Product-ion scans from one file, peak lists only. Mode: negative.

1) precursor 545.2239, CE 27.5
58.0045 (1), 59.0125 (100), 71.0125 (20), 72.9919 (1), 85.0283 (3), 89.0232 (33), 101.0232 (11), 113.0234 (11), 119.0339 (14), 131.0342 (2), 143.0341 (4), 149.0449 (2), 161.0449 (3), 179.0553 (11)

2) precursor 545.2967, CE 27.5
59.0125 (28), 71.0125 (14), 85.0280 (6), 89.0230 (8), 93.0333 (8), 101.0233 (10), 111.0805 (12), 173.0449 (11), 191.0553 (16), 195.1387 (9), 253.0924 (16), 291.1965 (100), 292.2013 (12), 309.2068 (11)

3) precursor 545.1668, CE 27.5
59.0125 (10), 67.0176 (10), 85.0282 (8), 87.0075 (27), 93.0333 (71), 111.0441 (11), 133.0286 (8), 135.0442 (15), 173.0448 (43), 191.0555 (100), 214.0633 (9), 215.0718 (10), 229.0867 (11), 545.1638 (19)

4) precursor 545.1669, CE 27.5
59.0125 (3), 67.0176 (5), 71.0125 (3), 85.0282 (7), 87.0075 (7), 90.9846 (2), 93.0333 (25), 111.0440 (4), 173.0447 (11), 191.0553 (100), 192.0587 (4), 353.1026 (15), 353.1404 (3), 371.1504 (3)

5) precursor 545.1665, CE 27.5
93.0333 (10), 105.0334 (17), 133.0284 (100), 134.0369 (14), 135.0441 (31), 137.0235 (11), 173.0446 (22), 177.0185 (89), 178.0262 (39), 179.0340 (20), 191.0554 (21), 193.0862 (13), 371.1128 (26), 371.1517 (7)

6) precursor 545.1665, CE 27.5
93.0333 (10), 105.0334 (17), 133.0284 (100), 134.0369 (14), 135.0441 (31), 137.0235 (11), 173.0446 (22), 177.0185 (89), 178.0262 (39), 179.0340 (20), 191.0554 (21), 193.0862 (13), 371.1128 (26), 371.1517 (7)

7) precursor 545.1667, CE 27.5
87.0075 (19), 93.0334 (20), 105.0334 (16), 133.0285 (100), 134.0369 (21), 135.0442 (81), 137.0234 (17), 173.0447 (34), 177.0185 (92), 178.0262 (49), 179.0341 (44), 191.0553 (38), 193.0862 (25), 371.1122 (53)

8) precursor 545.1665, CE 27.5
67.0176 (5), 85.0282 (6), 87.0075 (11), 93.0333 (31), 111.0440 (5), 133.0285 (8), 135.0442 (5), 161.0235 (5), 173.0447 (23), 191.0553 (100), 192.0588 (4), 351.0717 (4), 353.1029 (6), 545.1646 (4)

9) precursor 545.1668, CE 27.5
59.0125 (9), 85.0282 (10), 87.0075 (16), 93.0333 (17), 133.0284 (5), 135.0441 (6), 161.0234 (7), 173.0447 (15), 186.0681 (5), 191.0554 (100), 214.0628 (8), 215.0707 (5), 229.0864 (5), 545.1639 (11)

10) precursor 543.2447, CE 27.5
59.0125 (100), 71.0125 (82), 73.0282 (29), 80.9639 (15), 85.0282 (30), 89.0232 (63), 99.0075 (14), 101.0232 (45), 113.0233 (17), 131.0340 (39), 149.0445 (48), 173.0450 (15), 191.0554 (72), 233.0664 (24)

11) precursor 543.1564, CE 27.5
59.0124 (14), 71.0125 (35), 81.0332 (53), 89.0231 (49), 93.0853 (13), 113.0595 (30), 119.0335 (18), 125.0235 (90), 157.0498 (66), 179.0552 (29), 218.8048 (19), 246.0242 (13), 341.1084 (100)

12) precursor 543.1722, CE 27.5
59.0125 (100), 71.0126 (37), 73.0283 (36), 85.0284 (14), 89.0232 (20), 99.0078 (14), 101.0232 (28), 148.0520 (47), 149.0448 (16), 163.0757 (27), 191.0556 (38), 233.0660 (13), 275.0771 (84), 293.0889 (15)

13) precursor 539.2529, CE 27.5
59.0125 (3), 71.0125 (6), 78.9845 (5), 79.9560 (11), 80.9639 (67), 94.9796 (16), 122.9747 (4), 134.9750 (4), 148.9906 (7), 152.9855 (8), 164.9854 (9), 206.9961 (4), 225.0070 (17), 539.2526 (100)

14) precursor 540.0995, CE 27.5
59.0125 (44), 61.9871 (51), 71.0126 (19), 89.0233 (17), 101.0233 (12), 165.0183 (11), 229.0869 (13), 230.0921 (16), 271.0246 (47), 299.0194 (66), 314.0432 (67), 315.0505 (47), 477.1037 (100), 478.1066 (14)

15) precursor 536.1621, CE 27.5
59.0125 (3), 61.9870 (100), 71.0125 (2), 85.0284 (1), 89.0232 (1), 101.0231 (1), 149.0447 (1), 191.0558 (2)

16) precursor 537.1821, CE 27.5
59.0125 (54), 71.0126 (27), 73.0282 (31), 79.0540 (74), 89.0231 (31), 97.0647 (29), 113.0232 (35), 135.0443 (27), 149.0446 (100), 149.0962 (79), 167.1071 (33), 193.0864 (59), 273.0980 (25), 405.1424 (39)

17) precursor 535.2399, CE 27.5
59.0125 (100), 71.0125 (48), 73.0282 (65), 83.0124 (21), 85.0282 (6), 89.0231 (10), 101.0233 (61), 113.0233 (18), 119.0340 (6), 149.0442 (11), 161.0447 (19), 191.0553 (6), 287.1856 (7), 491.2502 (43)

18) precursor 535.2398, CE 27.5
59.0125 (100), 71.0125 (53), 73.0282 (61), 83.0125 (15), 89.0232 (23), 101.0233 (60), 113.0232 (22), 119.0338 (11), 149.0447 (18), 161.0445 (24), 191.0555 (15), 355.1178 (15), 361.0947 (11), 491.2506 (44)

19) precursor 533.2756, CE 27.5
59.0125 (100), 60.0160 (1)

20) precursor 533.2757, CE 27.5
59.0126 (100), 61.9870 (6), 71.0126 (2), 78.9580 (2), 85.0284 (1), 93.0338 (1), 101.0238 (1), 133.0281 (1), 135.0442 (1), 152.9952 (2), 161.0231 (2), 179.0334 (1), 191.0559 (4), 308.2328 (1)

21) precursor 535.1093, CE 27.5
59.0125 (10), 65.0020 (9), 71.0125 (7), 87.0074 (9), 93.0333 (33), 107.0127 (17), 135.0441 (81), 151.0027 (100), 173.0448 (35), 191.0554 (15), 193.0498 (12), 287.0561 (100), 288.0589 (8), 491.1195 (15)

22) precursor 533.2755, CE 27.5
59.0125 (100)

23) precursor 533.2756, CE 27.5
59.0125 (100), 60.0157 (1), 149.0962 (4)

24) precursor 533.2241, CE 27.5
59.0125 (100), 71.0125 (10), 73.0283 (9), 89.0232 (8), 101.0231 (5), 149.0445 (13), 191.0555 (5), 207.1381 (6), 209.1177 (8), 269.1401 (53), 269.1757 (9), 270.1432 (4), 401.1812 (29), 533.2255 (19)

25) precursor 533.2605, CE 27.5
59.0125 (100), 71.0126 (41), 73.0282 (28), 85.0283 (13), 89.0231 (27), 101.0232 (44), 113.0233 (18), 125.0234 (31), 149.0444 (18), 161.0447 (13), 191.0555 (24), 239.0914 (15), 473.2385 (14), 490.2304 (16)

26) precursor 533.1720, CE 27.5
59.0125 (2), 71.0124 (1), 85.0282 (10), 87.0075 (3), 93.0333 (3), 111.0439 (1), 127.0388 (2), 173.0449 (1), 191.0553 (100), 192.0589 (4)

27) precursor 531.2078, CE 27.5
59.0125 (100), 71.0125 (5), 73.0281 (3), 87.0076 (4), 89.0231 (11), 101.0232 (4), 149.0446 (29), 191.0552 (6), 223.1334 (54), 224.1369 (4), 267.1235 (40), 399.1656 (51), 400.1687 (6), 531.2070 (31)

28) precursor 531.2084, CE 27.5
59.0125 (83), 71.0125 (5), 73.0282 (4), 87.0074 (4), 89.0231 (22), 131.0340 (7), 149.0446 (100), 173.0446 (6), 191.0554 (6), 223.1334 (52), 267.1237 (20), 399.1656 (35), 400.1689 (5), 531.2083 (27)

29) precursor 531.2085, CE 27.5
59.0125 (82), 71.0126 (29), 89.0231 (19), 93.0334 (39), 101.0233 (22), 103.0389 (20), 125.0236 (19), 133.0286 (24), 148.0521 (40), 163.0603 (19), 163.0757 (18), 173.0448 (100), 177.0187 (17), 191.0557 (37)

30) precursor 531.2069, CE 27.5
59.0125 (85), 89.0232 (10), 93.0334 (23), 111.0440 (14), 139.1118 (23), 155.0340 (12), 181.1227 (16), 183.1019 (30), 191.0555 (13), 225.1129 (14), 243.1235 (100), 375.1660 (38), 399.1653 (15), 531.2088 (19)

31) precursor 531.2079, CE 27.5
59.0125 (100), 71.0126 (44), 73.0282 (18), 85.0282 (19), 89.0232 (27), 101.0232 (36), 103.0389 (24), 119.0340 (14), 125.0234 (30), 148.0520 (27), 163.0601 (24), 191.0555 (30), 247.0819 (11), 307.1031 (22)

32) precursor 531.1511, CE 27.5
59.0125 (15), 93.0334 (17), 105.0334 (15), 133.0285 (100), 135.0442 (10), 149.0446 (9), 173.0448 (25), 177.0185 (72), 178.0256 (11), 191.0553 (34), 339.0869 (8), 351.0717 (8), 357.0979 (10), 531.1465 (9)

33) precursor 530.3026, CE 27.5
59.0125 (5), 71.0126 (3), 78.9578 (18), 85.0284 (3), 113.0234 (4), 152.9953 (4), 224.0690 (8), 255.2328 (100), 256.2366 (10), 279.2330 (4), 280.2369 (8), 480.3096 (61), 481.3131 (9), 530.3062 (17)

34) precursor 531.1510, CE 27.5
59.0125 (7), 85.0282 (9), 87.0075 (6), 93.0333 (22), 133.0285 (12), 135.0442 (5), 160.0158 (9), 161.0235 (14), 173.0447 (9), 191.0554 (100), 192.0589 (4), 339.0872 (22), 351.0721 (8), 531.1488 (5)

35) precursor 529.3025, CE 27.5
59.0126 (10), 71.0126 (7), 85.0283 (2), 89.0233 (6), 101.0233 (7), 113.0234 (4), 161.0448 (4), 191.0552 (4), 195.1386 (9), 223.1338 (6), 253.0928 (31), 275.2020 (5), 293.2123 (100), 294.2156 (8)

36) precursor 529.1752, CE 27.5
59.0126 (5), 61.9871 (3), 71.0127 (1), 85.0283 (1), 89.0231 (2), 90.9847 (100), 93.0335 (1), 123.0802 (1), 149.0446 (6), 173.0450 (1), 187.0754 (1), 191.0555 (12), 311.1648 (1), 355.1559 (2)

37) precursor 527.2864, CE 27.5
59.0125 (7), 71.0126 (5), 89.0232 (4), 101.0234 (4), 111.0805 (9), 113.0235 (2), 177.1277 (2), 179.1073 (2), 195.1385 (6), 247.2066 (2), 253.0928 (17), 291.1967 (100), 292.2002 (11), 527.2852 (3)

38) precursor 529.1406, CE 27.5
59.0123 (23), 71.0127 (27), 93.0337 (18), 96.9585 (30), 99.0440 (76), 142.0502 (22), 143.0338 (100), 151.8390 (17), 173.0446 (20), 187.0230 (94), 188.0559 (40), 191.0554 (54), 466.3635 (21)

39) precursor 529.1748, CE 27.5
89.0232 (2), 90.9847 (100), 149.0446 (5), 191.0554 (1)

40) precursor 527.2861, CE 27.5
59.0125 (17), 71.0125 (25), 72.9917 (7), 75.0075 (23), 85.0283 (31), 87.0076 (9), 95.0126 (7), 99.0076 (13), 113.0233 (42), 249.0610 (9), 267.0724 (10), 277.2172 (68), 278.2203 (7), 527.2864 (100)

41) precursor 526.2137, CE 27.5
59.0125 (46), 61.9870 (100), 71.0126 (7), 73.0282 (2), 85.0282 (2), 87.0439 (10), 89.0233 (2), 101.0232 (4), 113.0235 (2), 191.0552 (2), 209.1178 (2), 300.0265 (2), 301.0308 (3), 377.2173 (2)

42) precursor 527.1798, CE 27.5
71.0125 (6), 78.9846 (4), 79.9560 (7), 80.9639 (49), 94.9796 (13), 122.9748 (4), 134.9747 (4), 148.9904 (6), 152.9853 (6), 164.9853 (11), 206.9959 (3), 209.1182 (3), 225.0070 (20), 527.1801 (100)

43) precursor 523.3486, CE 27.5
57.0332 (6), 59.0125 (20), 61.9870 (20), 71.0126 (22), 73.0282 (9), 83.0126 (5), 85.0282 (12), 89.0232 (4), 101.0232 (20), 111.0076 (4), 113.0233 (8), 361.2957 (15), 391.2689 (6), 523.3491 (100)

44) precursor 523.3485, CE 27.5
55.0176 (4), 57.0332 (6), 59.0125 (16), 71.0125 (26), 73.0282 (11), 83.0126 (7), 85.0282 (16), 99.0075 (4), 101.0232 (20), 111.0076 (4), 113.0232 (10), 361.2957 (13), 391.2706 (5), 523.3487 (100)

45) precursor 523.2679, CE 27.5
59.0124 (6), 61.9870 (2), 71.0124 (2), 78.9578 (12), 113.0957 (2), 152.9949 (15), 171.0054 (2), 195.1382 (20), 245.0427 (3), 277.2170 (17), 278.2205 (2), 295.2277 (100), 296.2310 (9), 523.2674 (49)

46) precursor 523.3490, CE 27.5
59.0125 (26), 71.0125 (31), 73.0282 (12), 83.0126 (6), 85.0282 (16), 89.0232 (7), 101.0232 (23), 113.0233 (10), 175.0391 (5), 229.1441 (5), 246.0894 (6), 361.2954 (15), 375.2734 (8), 523.3485 (100)

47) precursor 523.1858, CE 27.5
59.0125 (24), 71.0125 (21), 79.9560 (8), 80.9639 (58), 89.0232 (7), 94.9796 (13), 101.0232 (11), 122.9746 (5), 148.9902 (6), 152.9855 (6), 164.9855 (11), 225.0069 (16), 246.0893 (10), 523.1842 (100)

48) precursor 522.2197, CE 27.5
59.0125 (44), 61.9870 (100), 71.0125 (19), 73.0282 (6), 83.0127 (4), 85.0283 (9), 89.0231 (6), 101.0233 (15), 113.0232 (7), 161.0446 (4), 191.0559 (3), 373.2609 (7), 374.2626 (11), 375.2738 (8)

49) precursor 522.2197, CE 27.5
59.0125 (44), 61.9870 (100), 71.0125 (19), 73.0282 (6), 83.0127 (4), 85.0283 (9), 89.0231 (6), 101.0233 (15), 113.0232 (7), 161.0446 (4), 191.0559 (3), 373.2609 (7), 374.2626 (11), 375.2738 (8)

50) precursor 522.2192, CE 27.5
59.0125 (32), 61.9870 (100), 71.0126 (16), 73.0283 (9), 83.0126 (3), 85.0283 (4), 89.0232 (8), 101.0232 (14), 113.0235 (7), 119.0343 (4), 149.0447 (4), 191.0552 (5), 389.2548 (8), 390.2583 (16)

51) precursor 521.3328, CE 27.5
59.0125 (32), 61.9870 (14), 71.0125 (40), 73.0282 (16), 83.0125 (8), 85.0282 (22), 87.0075 (9), 101.0232 (32), 113.0233 (14), 161.0446 (10), 359.2802 (15), 371.1496 (8), 389.2543 (8), 521.3334 (100)

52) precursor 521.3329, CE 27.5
59.0125 (20), 71.0125 (30), 73.0282 (12), 83.0126 (6), 85.0283 (18), 101.0232 (25), 113.0234 (11), 161.0448 (8), 227.1288 (6), 229.1807 (10), 359.2804 (9), 389.2547 (12), 391.2338 (18), 521.3337 (100)

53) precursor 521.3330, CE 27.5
57.0332 (5), 59.0125 (19), 71.0125 (31), 73.0282 (13), 83.0126 (7), 85.0282 (17), 101.0232 (27), 113.0233 (12), 161.0447 (9), 229.1806 (7), 359.2804 (7), 389.2542 (9), 391.2334 (17), 521.3335 (100)

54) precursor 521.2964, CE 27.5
59.0125 (33), 71.0125 (30), 73.0282 (15), 85.0283 (17), 87.0075 (25), 101.0232 (27), 283.1337 (16), 311.1285 (19), 327.1601 (24), 359.2802 (14), 371.1496 (23), 373.2593 (100), 374.2630 (12), 389.1605 (12)

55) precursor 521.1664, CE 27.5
59.0125 (100), 71.0125 (3), 87.0074 (7), 121.0282 (3), 123.0441 (3), 149.0443 (3), 191.0553 (5), 209.1177 (4), 214.0632 (3), 257.0817 (21), 283.1335 (5), 311.1298 (3), 327.1600 (5), 371.1502 (3)

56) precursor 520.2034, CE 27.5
59.0125 (41), 61.9870 (100), 71.0126 (27), 73.0282 (15), 85.0282 (11), 87.0074 (8), 89.0232 (9), 101.0233 (23), 113.0233 (11), 133.0285 (13), 177.0185 (11), 191.0557 (8), 227.1283 (11), 373.2597 (11)

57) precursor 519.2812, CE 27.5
59.0125 (38), 71.0126 (14), 73.0282 (7), 75.0075 (6), 89.0231 (7), 101.0232 (10), 171.1017 (11), 271.0247 (10), 299.0195 (13), 314.0430 (15), 341.2329 (9), 371.2437 (100), 372.2474 (12), 519.2840 (33)

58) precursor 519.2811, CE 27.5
59.0125 (100), 71.0126 (10), 73.0282 (5), 85.0282 (5), 89.0231 (5), 101.0232 (9), 135.0288 (11), 271.0249 (14), 299.0196 (20), 314.0430 (24), 315.0495 (7), 315.1801 (5), 399.2379 (10), 417.2491 (12)

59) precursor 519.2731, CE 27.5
59.0124 (1), 78.9578 (48), 96.9685 (6), 150.9794 (1), 152.9950 (100), 153.9984 (1), 171.0054 (4), 519.2731 (11)

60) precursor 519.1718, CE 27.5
59.0125 (69), 71.0125 (42), 73.0282 (19), 85.0282 (16), 89.0231 (26), 101.0232 (35), 103.0389 (26), 119.0340 (17), 121.0285 (12), 125.0234 (30), 151.0392 (100), 163.0602 (22), 247.0822 (12), 307.1036 (24)

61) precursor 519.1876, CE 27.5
59.0125 (47), 71.0125 (47), 73.0282 (20), 89.0232 (36), 101.0232 (28), 113.0232 (21), 149.0444 (16), 163.1120 (17), 181.1227 (75), 225.1129 (100), 309.0769 (36), 324.1012 (18), 339.1233 (38), 357.1574 (24)

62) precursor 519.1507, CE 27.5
59.0125 (13), 61.9870 (12), 71.0126 (5), 95.0490 (5), 105.0334 (16), 133.0285 (100), 134.0357 (6), 135.0442 (9), 149.0447 (5), 177.0185 (81), 178.0259 (15), 179.0340 (7), 387.1069 (4), 387.2390 (9)

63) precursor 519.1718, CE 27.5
59.0125 (37), 71.0125 (22), 73.0281 (26), 83.0126 (6), 89.0231 (14), 101.0232 (26), 113.0231 (6), 119.0339 (12), 135.0441 (93), 136.0477 (4), 315.1085 (59), 316.1120 (5), 357.1189 (100), 358.1219 (9)

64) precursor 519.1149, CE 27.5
59.0125 (27), 71.0126 (11), 93.0335 (9), 101.0233 (9), 105.0335 (7), 107.0128 (12), 119.0492 (30), 133.0286 (42), 151.0029 (47), 177.0188 (39), 271.0613 (100), 272.0648 (9), 387.2398 (10), 475.1248 (35)

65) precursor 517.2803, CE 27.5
59.0125 (100), 60.0159 (1)

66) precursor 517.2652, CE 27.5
59.0125 (100), 61.9870 (4), 71.0126 (7), 73.0282 (4), 89.0231 (10), 101.0233 (4), 113.0235 (3), 131.0340 (2), 149.0446 (26), 161.0443 (3), 191.0550 (4), 203.1074 (2), 299.1136 (8), 457.2441 (4)

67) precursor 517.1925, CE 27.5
59.0125 (78), 71.0125 (28), 73.0281 (16), 85.0282 (13), 89.0232 (15), 101.0232 (24), 113.0231 (14), 135.1169 (12), 149.0446 (38), 179.1069 (100), 191.0555 (25), 223.0970 (57), 355.1394 (38), 517.1935 (22)

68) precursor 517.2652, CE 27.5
59.0125 (100), 61.9870 (4), 71.0126 (7), 73.0282 (4), 89.0231 (10), 101.0233 (4), 113.0235 (3), 131.0340 (2), 149.0446 (26), 161.0443 (3), 191.0550 (4), 203.1074 (2), 299.1136 (8), 457.2441 (4)

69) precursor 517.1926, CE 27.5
59.0125 (27), 71.0126 (25), 73.0282 (14), 89.0232 (14), 101.0232 (15), 113.0234 (11), 135.1169 (20), 149.0446 (25), 161.0964 (23), 179.1069 (100), 223.0970 (76), 355.1398 (42), 385.1511 (10), 517.1931 (34)

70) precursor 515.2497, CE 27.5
59.0125 (100), 60.0160 (1), 61.9870 (1), 71.0125 (2), 101.0232 (1), 173.0445 (2), 191.0555 (2)

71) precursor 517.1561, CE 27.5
59.0125 (63), 71.0126 (33), 72.9918 (47), 75.0074 (40), 85.0283 (19), 101.0232 (21), 113.0233 (36), 135.0443 (16), 161.0964 (13), 165.0396 (100), 179.1070 (56), 223.0970 (52), 385.1511 (13), 461.1658 (41)

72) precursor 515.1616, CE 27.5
59.0125 (29), 71.0125 (27), 73.0281 (28), 89.0232 (27), 93.0333 (77), 111.0441 (25), 131.0817 (15), 135.0441 (18), 137.0231 (20), 155.0342 (15), 173.0446 (100), 179.0345 (16), 191.0554 (50), 341.1096 (64)

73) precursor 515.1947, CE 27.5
59.0125 (35), 69.0333 (10), 71.0126 (5), 71.0490 (11), 89.0233 (5), 101.0231 (6), 121.0287 (6), 139.1120 (13), 157.0305 (22), 181.1229 (11), 183.1020 (13), 221.0816 (33), 383.1526 (19), 515.1946 (100)

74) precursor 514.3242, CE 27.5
61.9870 (100)

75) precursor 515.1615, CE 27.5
59.0125 (14), 71.0125 (12), 73.0281 (17), 89.0232 (17), 93.0333 (41), 111.0441 (17), 135.0441 (8), 137.0234 (12), 155.0341 (9), 173.0446 (100), 179.0343 (10), 179.0552 (13), 191.0554 (15), 341.1090 (70)

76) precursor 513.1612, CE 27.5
57.0332 (40), 59.0125 (100), 71.0125 (5), 73.0281 (6), 99.0440 (33), 101.0233 (11), 113.0234 (9), 125.0234 (15), 135.0445 (4), 161.0237 (4), 190.0173 (11), 191.0553 (5), 208.0283 (6), 496.1642 (5)

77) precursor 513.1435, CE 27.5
57.0332 (10), 59.0125 (77), 61.9870 (6), 74.9897 (14), 87.0074 (4), 90.9847 (7), 111.0076 (23), 118.9797 (100), 149.0446 (5), 191.0556 (7), 307.2283 (4), 311.1327 (4), 425.1273 (65), 426.1300 (8)

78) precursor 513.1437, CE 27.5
57.0333 (9), 59.0125 (51), 61.9870 (9), 71.0125 (7), 74.9897 (48), 87.0075 (6), 90.9847 (8), 93.0334 (6), 111.0076 (21), 118.9798 (100), 149.0447 (7), 191.0555 (18), 425.1277 (62), 426.1308 (7)

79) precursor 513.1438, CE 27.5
59.0125 (99), 61.9871 (37), 71.0126 (17), 73.0284 (7), 85.0282 (8), 101.0232 (11), 102.9848 (100), 113.0235 (10), 120.9954 (13), 125.0232 (8), 163.0062 (9), 173.0447 (8), 191.0555 (28), 267.1603 (13)

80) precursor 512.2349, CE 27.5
61.9870 (100), 191.0549 (1)

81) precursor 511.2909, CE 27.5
83.0490 (6), 125.0959 (3), 163.1119 (5), 165.1278 (2), 171.1017 (33), 209.1177 (100), 210.1211 (8), 227.1283 (10), 247.1337 (10), 265.1451 (3), 449.2541 (4), 475.2711 (4), 493.2775 (2), 511.2906 (4)

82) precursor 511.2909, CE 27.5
83.0489 (7), 123.0078 (6), 138.0312 (7), 153.0549 (4), 163.1119 (5), 171.1018 (32), 209.1178 (100), 210.1210 (8), 227.1285 (11), 247.1335 (9), 357.1337 (10), 449.2531 (3), 475.2699 (3), 511.2917 (3)

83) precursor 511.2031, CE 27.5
59.0125 (40), 71.0126 (23), 83.0488 (6), 89.0232 (23), 101.0232 (15), 113.0232 (8), 119.0340 (8), 137.0963 (12), 155.1068 (43), 199.0968 (63), 217.1079 (8), 379.1606 (100), 380.1644 (9), 511.2027 (72)

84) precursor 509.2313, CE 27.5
59.0125 (100), 61.9871 (33), 77.0522 (18), 97.1062 (19), 209.1177 (65), 225.1137 (25), 291.0202 (21), 373.3768 (21), 430.0981 (22), 432.8737 (21), 449.8788 (19)

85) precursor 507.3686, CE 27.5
59.0125 (100), 71.0126 (2), 78.9577 (7), 89.0234 (2), 101.0226 (1), 119.0341 (1), 152.9949 (8), 201.0551 (2), 201.0914 (1), 227.0326 (2), 229.0871 (3), 230.0939 (4), 279.2328 (73), 280.2361 (9)

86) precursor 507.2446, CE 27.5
57.0332 (18), 59.0125 (100), 71.0125 (54), 85.0284 (8), 89.0232 (72), 101.0231 (29), 113.0231 (20), 119.0339 (27), 161.0445 (9), 175.1125 (14), 179.0551 (40), 191.0558 (10), 267.1598 (45), 447.2247 (21)

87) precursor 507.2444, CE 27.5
59.0125 (100), 71.0125 (33), 72.9918 (2), 85.0282 (3), 87.0077 (2), 89.0232 (49), 101.0232 (17), 113.0233 (15), 119.0339 (19), 131.0339 (3), 143.0339 (5), 149.0444 (3), 161.0445 (7), 179.0553 (21)

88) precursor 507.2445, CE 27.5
59.0125 (100), 71.0125 (32), 72.9918 (2), 73.0282 (2), 85.0283 (5), 89.0232 (45), 101.0232 (17), 113.0233 (15), 119.0339 (18), 131.0341 (2), 143.0339 (5), 149.0444 (3), 161.0446 (5), 179.0553 (19)

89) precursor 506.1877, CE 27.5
59.0125 (19), 61.9870 (100), 71.0124 (11), 72.9917 (11), 75.0074 (7), 85.0282 (5), 89.0231 (6), 99.0076 (3), 101.0232 (8), 113.0228 (3), 119.0337 (4), 149.0452 (3), 443.1917 (13), 447.2228 (3)

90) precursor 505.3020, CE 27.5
57.0332 (2), 59.0125 (1), 73.0281 (1), 123.0809 (1), 125.0961 (3), 127.1117 (2), 137.0961 (2), 155.1070 (2), 171.1018 (11), 229.1451 (1), 355.2486 (2), 373.2593 (100), 374.2627 (12), 505.3010 (12)

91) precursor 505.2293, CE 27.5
59.0125 (28), 71.0125 (24), 73.0282 (13), 83.0126 (5), 85.0282 (11), 89.0232 (7), 101.0232 (23), 113.0233 (9), 181.1226 (24), 225.1127 (9), 357.1558 (4), 373.1868 (100), 374.1906 (11), 505.2302 (11)

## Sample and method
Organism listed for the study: Liriodendron chinense
Instrument: Q Exactive
Title: Reference metabolome of Liriodendron chinense, several tissues, redundant spectra removed
